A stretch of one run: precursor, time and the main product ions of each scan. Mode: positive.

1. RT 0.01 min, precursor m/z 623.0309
[289.940] 7, [331.953] 13, [351.960] 10, [393.968] 23, [413.977] 16, [415.970] 16, [455.987] 18, [457.981] 8, [475.994] 23, [477.990] 38, [540.007] 100, [541.007] 10, [558.016] 35, [623.031] 99

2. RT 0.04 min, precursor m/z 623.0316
[289.944] 8, [291.937] 6, [331.952] 14, [351.961] 9, [393.969] 24, [413.976] 16, [415.973] 18, [455.987] 22, [475.994] 24, [477.988] 40, [540.006] 100, [541.004] 10, [558.017] 36, [623.033] 90

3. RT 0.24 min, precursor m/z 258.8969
[98.986] 23, [104.105] 57, [109.073] 7, [124.999] 100, [140.067] 52, [169.099] 6, [180.907] 5, [181.029] 6, [184.073] 94, [185.084] 9, [198.978] 10, [214.008] 5

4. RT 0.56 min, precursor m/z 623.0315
[289.939] 7, [331.956] 13, [351.959] 9, [353.957] 7, [393.972] 27, [413.973] 14, [415.972] 15, [455.988] 23, [475.993] 26, [477.990] 38, [540.007] 98, [541.010] 12, [558.014] 32, [623.031] 100

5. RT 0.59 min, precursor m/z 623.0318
[289.940] 8, [331.954] 14, [351.960] 8, [393.970] 26, [413.974] 13, [415.974] 12, [455.988] 24, [457.983] 9, [475.992] 24, [477.987] 38, [540.005] 100, [541.010] 13, [558.020] 35, [623.032] 85

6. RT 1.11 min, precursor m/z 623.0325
[289.945] 10, [331.954] 13, [351.960] 11, [393.969] 25, [413.977] 15, [415.974] 14, [455.988] 20, [457.988] 7, [475.994] 26, [477.990] 39, [540.006] 100, [541.010] 12, [558.019] 33, [623.032] 94

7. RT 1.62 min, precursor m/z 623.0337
[289.942] 10, [331.953] 15, [351.961] 11, [393.970] 24, [413.974] 14, [415.971] 13, [455.989] 23, [457.986] 8, [475.995] 22, [477.988] 44, [540.006] 100, [541.009] 12, [558.017] 33, [623.031] 89

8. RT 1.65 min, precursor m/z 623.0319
[289.944] 7, [331.956] 11, [351.959] 9, [393.971] 25, [413.976] 18, [415.972] 15, [455.989] 20, [457.988] 6, [475.996] 24, [477.990] 37, [540.006] 100, [541.011] 13, [558.016] 33, [623.032] 94

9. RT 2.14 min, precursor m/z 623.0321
[289.943] 6, [331.953] 14, [351.960] 10, [393.971] 25, [413.978] 16, [415.973] 15, [455.987] 22, [457.982] 8, [475.995] 22, [477.989] 40, [540.005] 100, [541.005] 14, [558.015] 32, [623.033] 97

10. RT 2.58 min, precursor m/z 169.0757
[115.052] 22, [169.076] 100

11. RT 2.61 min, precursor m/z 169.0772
[115.052] 12, [116.058] 4, [121.015] 4, [142.058] 9, [169.075] 100

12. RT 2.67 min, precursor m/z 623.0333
[331.951] 10, [351.961] 11, [393.969] 24, [413.974] 14, [415.971] 14, [455.987] 17, [457.986] 8, [475.991] 24, [477.988] 37, [478.981] 7, [540.006] 100, [541.006] 12, [558.019] 33, [623.030] 98

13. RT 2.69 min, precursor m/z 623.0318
[289.941] 8, [331.950] 12, [351.956] 10, [393.969] 27, [413.974] 16, [415.970] 16, [455.987] 24, [475.994] 25, [477.989] 43, [478.983] 7, [540.005] 100, [541.008] 12, [558.015] 34, [623.031] 90

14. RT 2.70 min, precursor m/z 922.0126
[188.076] 1, [301.071] 12, [302.060] 2, [302.085] 2, [379.078] 1, [389.048] 1, [558.118] 1, [565.954] 2, [622.047] 1, [678.008] 1, [789.978] 3, [808.016] 1, [922.012] 100

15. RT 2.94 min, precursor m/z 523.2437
[97.104] 4, [130.054] 4, [246.147] 5, [353.218] 7, [354.242] 100, [355.243] 18, [398.226] 13, [507.219] 4, [507.247] 5, [523.243] 37

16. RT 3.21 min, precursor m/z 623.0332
[269.936] 6, [289.944] 6, [331.957] 14, [351.960] 9, [393.969] 22, [413.979] 14, [415.971] 14, [455.989] 20, [475.995] 25, [477.988] 38, [540.005] 100, [541.012] 12, [558.012] 33, [623.033] 91

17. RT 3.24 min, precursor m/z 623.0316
[331.952] 14, [351.961] 11, [393.969] 22, [413.975] 16, [415.973] 16, [455.989] 24, [457.978] 6, [475.992] 25, [477.988] 42, [478.991] 6, [540.006] 100, [541.008] 14, [558.016] 38, [623.034] 99

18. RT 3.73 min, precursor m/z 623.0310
[287.947] 7, [289.943] 6, [331.956] 13, [351.958] 8, [393.972] 25, [413.977] 16, [415.970] 14, [455.990] 21, [475.993] 23, [477.990] 41, [540.006] 100, [541.011] 12, [558.018] 32, [623.032] 94

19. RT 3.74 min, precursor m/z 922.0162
[227.115] 1, [305.139] 1, [436.080] 2, [489.168] 2, [565.942] 2, [589.805] 2, [680.009] 2, [702.234] 1, [789.325] 1, [789.846] 1, [789.978] 3, [852.779] 1, [922.012] 100

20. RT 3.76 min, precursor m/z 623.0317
[289.946] 9, [331.953] 15, [351.960] 8, [393.968] 24, [413.978] 14, [415.971] 15, [455.989] 21, [457.984] 8, [475.996] 24, [477.990] 41, [540.005] 100, [541.009] 14, [558.018] 32, [623.031] 86

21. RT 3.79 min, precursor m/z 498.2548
[126.022] 37, [185.124] 10, [197.133] 15, [199.150] 19, [209.133] 100, [210.134] 20, [213.123] 10, [227.143] 23, [291.206] 9, [319.204] 61, [337.216] 53, [355.227] 36, [356.234] 9, [462.226] 13

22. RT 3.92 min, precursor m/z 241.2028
[95.080] 7, [102.096] 5, [108.095] 9, [123.116] 100, [124.120] 8, [127.015] 7, [140.141] 44, [147.109] 5, [157.088] 6, [158.162] 7, [166.048] 5, [175.016] 4, [203.123] 8, [216.967] 6

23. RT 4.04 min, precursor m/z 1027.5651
[335.233] 13, [353.245] 8, [371.264] 8, [460.247] 22, [462.265] 8, [478.168] 8, [478.261] 52, [479.251] 15, [496.270] 100, [497.278] 32, [498.275] 13, [514.282] 69, [515.279] 21, [516.266] 9

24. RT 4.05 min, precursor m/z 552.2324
[148.003] 100, [190.021] 14, [393.239] 30, [409.240] 23, [411.233] 17, [428.247] 20, [429.263] 16, [500.245] 21, [501.246] 15, [507.196] 17, [516.234] 28, [518.230] 46, [534.237] 41, [536.236] 40

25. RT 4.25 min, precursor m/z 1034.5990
[337.251] 12, [462.266] 100, [463.269] 33, [464.267] 10, [480.276] 50, [481.280] 16, [482.278] 5, [498.287] 32, [499.292] 11, [516.297] 12, [517.300] 4, [1031.593] 6, [1032.600] 4

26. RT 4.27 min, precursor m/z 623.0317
[289.944] 6, [331.953] 13, [351.959] 11, [393.971] 26, [413.977] 15, [415.972] 14, [455.984] 19, [457.984] 6, [475.994] 24, [477.990] 37, [540.005] 100, [541.006] 11, [558.016] 35, [623.032] 93

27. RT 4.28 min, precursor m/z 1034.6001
[337.252] 12, [462.266] 100, [463.269] 32, [464.266] 10, [480.277] 49, [481.280] 16, [482.278] 5, [498.287] 32, [499.290] 10, [516.296] 11, [1031.592] 5

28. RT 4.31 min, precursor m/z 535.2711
[148.003] 33, [319.241] 10, [337.252] 38, [338.252] 10, [395.253] 15, [413.266] 22, [462.266] 100, [463.268] 26, [464.268] 10, [480.276] 12, [484.248] 34, [500.215] 14, [502.257] 25, [520.270] 17

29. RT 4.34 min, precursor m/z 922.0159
[337.246] 4, [462.178] 3, [462.266] 20, [463.277] 6, [464.263] 2, [480.257] 4, [480.288] 6, [481.253] 2, [498.247] 2, [498.283] 4, [499.303] 2, [554.241] 2, [560.260] 3, [922.017] 100

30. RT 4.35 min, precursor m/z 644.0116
[104.109] 6, [161.123] 6, [253.199] 4, [462.277] 7, [536.235] 4, [554.247] 100, [555.254] 23, [556.213] 8, [556.246] 11, [560.268] 6, [572.228] 14, [572.266] 15, [644.002] 8

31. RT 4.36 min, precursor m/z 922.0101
[337.258] 2, [354.168] 2, [462.265] 16, [463.243] 4, [480.248] 2, [480.280] 4, [481.289] 2, [498.286] 4, [499.295] 3, [554.230] 3, [560.249] 4, [790.000] 4, [790.999] 2, [922.016] 100

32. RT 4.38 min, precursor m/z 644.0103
[137.044] 11, [192.065] 6, [244.213] 6, [337.260] 7, [462.265] 10, [518.223] 6, [534.188] 7, [552.205] 8, [553.176] 6, [554.111] 8, [554.250] 100, [555.246] 21, [556.237] 9, [572.229] 13

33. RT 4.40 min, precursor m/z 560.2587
[126.023] 33, [161.130] 9, [208.059] 11, [337.246] 15, [338.250] 17, [356.268] 9, [464.280] 11, [480.273] 17, [506.232] 17, [524.244] 41, [542.257] 9, [554.255] 11, [558.251] 10, [560.261] 100

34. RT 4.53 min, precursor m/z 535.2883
[133.100] 13, [148.000] 34, [161.130] 19, [175.146] 16, [201.165] 21, [208.068] 16, [359.234] 24, [361.265] 14, [462.278] 16, [502.208] 28, [502.236] 29, [518.216] 21, [520.245] 100, [521.251] 19

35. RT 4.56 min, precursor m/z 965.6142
[337.251] 19, [338.253] 5, [412.283] 100, [413.286] 30, [414.290] 4, [430.293] 64, [431.297] 19, [448.304] 23, [449.307] 6, [464.282] 19, [465.285] 6, [466.314] 23, [467.316] 7

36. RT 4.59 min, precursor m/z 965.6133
[319.245] 5, [337.247] 18, [338.251] 6, [412.283] 100, [413.287] 29, [414.294] 5, [430.294] 60, [431.298] 17, [448.302] 17, [449.301] 5, [464.281] 27, [465.284] 9, [466.315] 22, [467.320] 7

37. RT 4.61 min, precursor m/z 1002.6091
[464.281] 100, [465.285] 33, [466.283] 9, [482.291] 14, [483.295] 5

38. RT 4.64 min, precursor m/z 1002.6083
[464.281] 100, [465.285] 33, [466.282] 10, [482.292] 14, [483.295] 4

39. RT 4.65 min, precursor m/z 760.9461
[148.003] 4, [339.270] 5, [464.282] 100, [465.286] 34, [466.282] 8, [482.290] 12, [486.262] 28, [487.270] 10, [504.275] 25, [505.277] 9, [522.283] 52, [523.287] 18, [524.284] 5

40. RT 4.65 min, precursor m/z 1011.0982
[464.282] 100, [465.286] 30, [466.287] 8, [482.292] 41, [483.297] 13, [484.295] 6, [500.303] 18, [501.307] 4, [504.274] 10, [522.286] 78, [523.289] 22, [524.289] 7, [999.604] 8

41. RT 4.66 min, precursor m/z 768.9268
[464.281] 100, [465.284] 28, [466.274] 10, [482.292] 6, [486.268] 11, [502.230] 7, [504.270] 11, [522.284] 25, [523.298] 6

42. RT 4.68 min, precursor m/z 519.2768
[126.020] 10, [148.003] 69, [175.146] 9, [201.163] 14, [208.064] 12, [215.179] 9, [339.269] 17, [464.282] 81, [465.282] 25, [486.263] 100, [487.269] 10, [502.229] 36, [503.233] 11, [504.278] 25

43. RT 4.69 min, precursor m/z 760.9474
[412.287] 4, [421.234] 4, [464.280] 100, [465.288] 28, [466.283] 7, [482.295] 11, [486.260] 25, [487.273] 5, [504.269] 21, [505.281] 9, [522.282] 62, [523.292] 23, [524.293] 4

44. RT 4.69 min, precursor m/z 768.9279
[208.064] 5, [339.266] 8, [464.281] 100, [465.286] 29, [466.282] 9, [482.292] 9, [486.264] 7, [500.298] 5, [502.228] 5, [504.277] 9, [522.285] 30, [523.278] 6, [544.263] 5

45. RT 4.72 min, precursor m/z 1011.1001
[464.281] 87, [465.285] 25, [466.284] 9, [482.294] 44, [483.296] 14, [500.302] 76, [501.302] 22, [502.309] 7, [504.267] 7, [522.285] 100, [523.288] 32, [524.290] 11, [999.608] 13, [1000.604] 9

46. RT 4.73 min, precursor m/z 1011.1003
[464.281] 92, [465.284] 27, [466.281] 10, [482.292] 41, [483.296] 13, [500.303] 69, [501.309] 24, [502.310] 7, [504.272] 9, [522.285] 100, [523.289] 33, [524.282] 10, [999.603] 13, [1000.610] 7

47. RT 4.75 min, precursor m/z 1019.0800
[464.281] 51, [465.284] 12, [466.278] 5, [482.289] 20, [483.295] 8, [500.302] 32, [501.304] 10, [502.306] 4, [504.276] 10, [522.285] 100, [523.288] 26, [524.285] 5, [999.598] 5

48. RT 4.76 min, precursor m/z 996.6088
[339.267] 4, [464.281] 100, [465.285] 22, [482.291] 17, [500.302] 13

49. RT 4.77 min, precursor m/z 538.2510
[135.120] 2, [148.002] 2, [184.068] 2, [484.244] 2, [502.156] 2, [502.226] 9, [503.234] 3, [518.195] 1, [520.130] 3, [520.243] 27, [521.243] 6, [522.245] 2, [523.226] 1, [538.251] 100

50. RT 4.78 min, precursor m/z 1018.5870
[462.268] 5, [464.281] 56, [465.285] 18, [466.277] 5, [482.291] 23, [483.296] 7, [500.305] 37, [501.304] 13, [504.273] 11, [522.285] 100, [523.287] 25, [524.285] 5, [544.261] 6, [999.603] 6

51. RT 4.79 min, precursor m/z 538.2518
[133.100] 1, [148.009] 1, [184.071] 6, [413.245] 1, [486.259] 1, [502.233] 15, [503.233] 3, [518.202] 2, [519.212] 2, [520.160] 2, [520.241] 25, [521.241] 8, [522.232] 3, [538.249] 100

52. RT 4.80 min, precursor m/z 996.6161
[464.280] 100, [465.284] 21, [482.291] 17, [500.301] 13

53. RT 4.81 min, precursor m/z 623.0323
[289.943] 9, [331.953] 11, [351.962] 10, [393.970] 22, [413.976] 14, [415.973] 14, [455.985] 20, [457.980] 7, [475.992] 24, [477.990] 41, [540.005] 100, [541.011] 12, [558.016] 32, [623.031] 86

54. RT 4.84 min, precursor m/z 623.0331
[289.941] 9, [331.953] 11, [351.958] 10, [393.970] 26, [413.977] 14, [415.973] 15, [455.988] 22, [457.982] 6, [475.997] 24, [477.988] 41, [540.007] 100, [541.007] 13, [558.019] 31, [623.035] 90

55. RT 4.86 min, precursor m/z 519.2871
[126.024] 9, [148.004] 100, [208.063] 10, [213.160] 8, [215.180] 8, [319.241] 8, [337.250] 7, [339.264] 16, [397.276] 17, [464.282] 27, [465.284] 8, [466.280] 9, [486.263] 57, [504.281] 14

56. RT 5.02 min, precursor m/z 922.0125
[199.019] 15, [397.259] 3, [414.271] 4, [415.305] 5, [462.246] 3, [472.307] 26, [473.309] 9, [486.270] 6, [504.275] 5, [519.281] 30, [520.289] 13, [522.283] 8, [523.300] 3, [922.016] 100

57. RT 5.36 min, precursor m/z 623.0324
[289.949] 6, [331.955] 13, [351.962] 10, [393.968] 25, [395.964] 6, [413.976] 15, [415.979] 13, [455.988] 21, [475.995] 24, [477.990] 38, [540.005] 100, [541.008] 13, [558.016] 35, [623.032] 84

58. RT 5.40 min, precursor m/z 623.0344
[289.946] 10, [331.956] 12, [351.956] 8, [393.967] 24, [413.973] 12, [415.973] 14, [455.987] 19, [457.987] 11, [475.991] 22, [477.987] 42, [540.006] 98, [541.004] 13, [558.018] 39, [623.032] 100

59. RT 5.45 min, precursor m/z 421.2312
[95.091] 8, [120.966] 8, [146.979] 53, [149.008] 6, [184.071] 7, [203.041] 20, [221.050] 77, [241.170] 7, [321.098] 12, [321.143] 100, [322.152] 13, [358.242] 6, [367.298] 6, [421.227] 89

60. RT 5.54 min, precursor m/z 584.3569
[104.107] 9, [142.938] 60, [146.980] 8, [147.118] 8, [149.130] 8, [175.142] 11, [189.160] 12, [276.083] 9, [457.225] 11, [566.332] 14, [566.353] 19, [567.356] 9, [582.338] 10, [584.352] 100

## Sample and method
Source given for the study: animalia
Mass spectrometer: maXis
Preparation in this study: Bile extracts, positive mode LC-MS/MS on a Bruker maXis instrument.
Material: bile
Method: positive mode LC-MS/MS, maXis
Project: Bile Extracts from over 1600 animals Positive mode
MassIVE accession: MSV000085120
